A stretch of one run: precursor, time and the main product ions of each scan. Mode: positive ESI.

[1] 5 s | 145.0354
#;m/z;I(rel)
1;84.960;1455
2;97.008;794
3;121.966;1141
4;122.019;9999

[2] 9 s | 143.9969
#;m/z;I(rel)
1;84.960;9999
2;97.008;1168
3;102.970;1582
4;120.024;3164
5;121.966;895
6;122.019;5043

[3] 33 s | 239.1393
#;m/z;I(rel)
1;55.055;687
2;58.066;1891
3;62.007;655
4;65.038;633
5;70.065;1328
6;70.903;671
7;72.081;1028
8;84.081;1322
9;101.060;1614
10;102.092;784
11;120.081;781
12;139.087;1109
13;152.071;805
14;175.122;1005
15;176.070;1015
16;206.084;751
17;239.138;9999

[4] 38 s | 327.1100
#;m/z;I(rel)
1;70.066;998
2;101.036;637
3;313.729;674
4;327.106;9999

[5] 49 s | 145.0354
#;m/z;I(rel)
1;84.960;1412
2;86.097;222
3;97.008;701
4;104.009;265
5;118.065;603
6;121.966;1037
7;122.019;9999
8;126.955;221

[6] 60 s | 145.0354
#;m/z;I(rel)
1;84.960;1677
2;97.008;881
3;98.060;470
4;118.065;2062
5;121.967;762
6;122.019;9999

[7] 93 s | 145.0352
#;m/z;I(rel)
1;84.960;1344
2;97.008;779
3;121.966;951
4;122.019;9999
5;145.035;211

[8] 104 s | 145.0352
#;m/z;I(rel)
1;84.960;1763
2;97.008;437
3;102.970;213
4;104.009;379
5;121.966;1155
6;122.019;9999

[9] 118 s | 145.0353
#;m/z;I(rel)
1;84.960;1521
2;97.008;819
3;102.970;203
4;104.009;229
5;121.966;1566
6;122.019;9999

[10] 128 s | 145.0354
#;m/z;I(rel)
1;62.929;250
2;84.960;1344
3;97.008;630
4;102.970;215
5;104.009;210
6;121.966;1744
7;122.019;9999

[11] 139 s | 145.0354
#;m/z;I(rel)
1;62.929;469
2;84.960;1169
3;97.008;898
4;104.009;334
5;121.966;1717
6;122.019;9999

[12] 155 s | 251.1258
#;m/z;I(rel)
1;55.980;196
2;56.006;186
3;150.128;379
4;155.810;250
5;170.133;245
6;243.031;252
7;251.125;9999

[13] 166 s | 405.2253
#;m/z;I(rel)
1;86.097;307
2;90.061;324
3;153.032;292
4;162.916;296
5;386.805;309
6;387.217;1276
7;405.227;9999

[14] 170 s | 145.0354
#;m/z;I(rel)
1;62.929;394
2;84.960;1029
3;97.008;857
4;104.009;455
5;117.070;257
6;121.966;2319
7;122.019;9999

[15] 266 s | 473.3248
#;m/z;I(rel)
1;133.102;729
2;324.059;640
3;397.827;638
4;431.277;1108
5;464.838;742
6;473.323;9999

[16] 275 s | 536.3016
#;m/z;I(rel)
1;59.903;378
2;212.243;506
3;382.816;488
4;495.307;1792
5;536.302;9999

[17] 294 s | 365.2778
#;m/z;I(rel)
1;126.053;7323
2;196.808;558
3;217.024;530
4;240.233;4292
5;262.215;6015
6;296.813;531
7;299.132;522
8;303.100;585
9;307.271;9999
10;308.273;671
11;365.280;9682

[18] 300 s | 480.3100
#;m/z;I(rel)
1;75.027;9999
2;92.053;2064
3;109.100;539
4;119.135;442
5;140.903;468
6;141.998;533
7;213.164;591
8;281.226;651
9;317.248;1055
10;388.417;564
11;462.297;518
12;465.001;537

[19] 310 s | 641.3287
#;m/z;I(rel)
1;212.066;3430
2;224.066;9999
3;225.070;748
4;315.167;1996
5;337.150;5771
6;338.154;564
7;349.149;1066

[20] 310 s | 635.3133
#;m/z;I(rel)
1;70.913;211
2;78.936;202
3;95.027;236
4;164.047;474
5;180.101;435
6;186.933;229
7;224.060;1972
8;242.070;320
9;254.071;307
10;331.135;2575
11;343.141;1046
12;349.144;9999
13;349.187;421
14;350.146;956
15;367.154;2221
16;385.144;485
17;456.219;536
18;510.226;1077
19;555.599;231

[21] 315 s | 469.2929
#;m/z;I(rel)
1;53.084;1720
2;80.948;3999
3;81.017;1953
4;128.022;2243
5;148.857;2356
6;336.188;2262
7;447.243;9999
8;448.249;3239
9;449.259;2888
10;467.264;3188

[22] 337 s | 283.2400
#;m/z;I(rel)
1;81.070;727
2;93.070;453
3;105.070;496
4;147.117;1070
5;159.116;568
6;173.133;737
7;174.988;453
8;175.147;561
9;187.148;592
10;199.147;685
11;201.163;570
12;213.163;731
13;283.242;9999

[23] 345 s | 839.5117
#;m/z;I(rel)
1;133.820;278
2;306.112;315
3;409.184;1811
4;411.198;9999
5;412.203;1185
6;427.198;548
7;429.208;8051
8;430.212;435
9;447.219;508
10;540.059;302

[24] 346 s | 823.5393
#;m/z;I(rel)
1;221.095;508
2;239.782;500
3;363.332;528
4;395.224;760
5;413.236;7050
6;414.239;505
7;431.246;8808
8;432.252;2121
9;449.258;9999
10;459.410;555
11;467.272;2055
12;757.906;552

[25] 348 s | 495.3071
#;m/z;I(rel)
1;58.913;315
2;104.107;2834
3;125.000;476
4;184.074;5024
5;209.855;451
6;234.273;355
7;418.348;427
8;437.267;713
9;495.307;9999

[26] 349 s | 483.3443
#;m/z;I(rel)
1;55.899;88
2;86.097;142
3;142.153;88
4;155.010;140
5;184.073;1133
6;299.258;176
7;452.276;95
8;456.456;103
9;483.344;9999

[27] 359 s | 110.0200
#;m/z;I(rel)
1;67.055;1009
2;72.937;437
3;77.999;972
4;81.070;405
5;87.004;9999
6;88.004;365
7;96.009;1060

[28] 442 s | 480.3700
#;m/z;I(rel)
1;65.024;308
2;74.878;318
3;156.861;337
4;292.224;3388
5;480.366;9999

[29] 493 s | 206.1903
#;m/z;I(rel)
1;72.937;286
2;80.948;833
3;113.963;1318
4;114.964;668
5;115.964;9999
6;116.971;395
7;131.974;695
8;133.975;2583
9;165.991;806
10;184.002;965
11;206.190;8110

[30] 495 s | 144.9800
#;m/z;I(rel)
1;62.929;2053
2;103.956;1299
3;121.966;9999
4;144.982;368

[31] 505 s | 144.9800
#;m/z;I(rel)
1;62.929;2037
2;103.955;1389
3;121.966;9999
4;144.982;413

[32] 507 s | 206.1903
#;m/z;I(rel)
1;80.948;362
2;113.964;2110
3;114.966;962
4;115.964;9999
5;116.972;598
6;131.974;810
7;132.975;638
8;133.975;2272
9;165.991;760
10;184.001;1435
11;206.190;7817

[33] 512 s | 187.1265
#;m/z;I(rel)
1;73.923;481
2;83.086;853
3;88.021;3938
4;122.964;3481
5;123.964;2202
6;145.981;887
7;187.123;9999

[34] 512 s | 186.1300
#;m/z;I(rel)
1;62.930;407
2;64.940;363
3;66.959;383
4;69.065;425
5;88.022;2077
6;121.966;3750
7;122.964;3076
8;143.164;555
9;144.862;453
10;186.127;9999

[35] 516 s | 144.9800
#;m/z;I(rel)
1;62.929;2106
2;103.956;1339
3;121.966;9999
4;144.982;411

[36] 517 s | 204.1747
#;m/z;I(rel)
1;72.937;702
2;112.967;546
3;113.964;9999
4;131.974;3401
5;154.990;798
6;204.175;3332

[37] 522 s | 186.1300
#;m/z;I(rel)
1;88.022;2983
2;120.965;767
3;121.966;4716
4;122.965;3530
5;144.982;466
6;186.128;9999

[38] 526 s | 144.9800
#;m/z;I(rel)
1;62.929;1887
2;103.956;1455
3;121.966;9999
4;144.982;362

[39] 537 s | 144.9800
#;m/z;I(rel)
1;62.929;1961
2;103.956;1248
3;121.966;9999
4;144.982;432

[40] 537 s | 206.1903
#;m/z;I(rel)
1;80.948;191
2;113.964;1367
3;114.966;599
4;115.964;8842
5;116.053;198
6;131.975;653
7;133.975;2445
8;165.991;853
9;184.002;883
10;206.191;9999

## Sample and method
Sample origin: Rattus
Instrument: Q Exactive
Preparation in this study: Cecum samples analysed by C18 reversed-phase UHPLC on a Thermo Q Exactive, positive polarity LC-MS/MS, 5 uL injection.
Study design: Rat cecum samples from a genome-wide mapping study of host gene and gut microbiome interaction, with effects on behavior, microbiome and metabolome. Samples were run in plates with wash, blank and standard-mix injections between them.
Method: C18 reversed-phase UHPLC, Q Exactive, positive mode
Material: cecum
Title: SEED - Rat Cecum
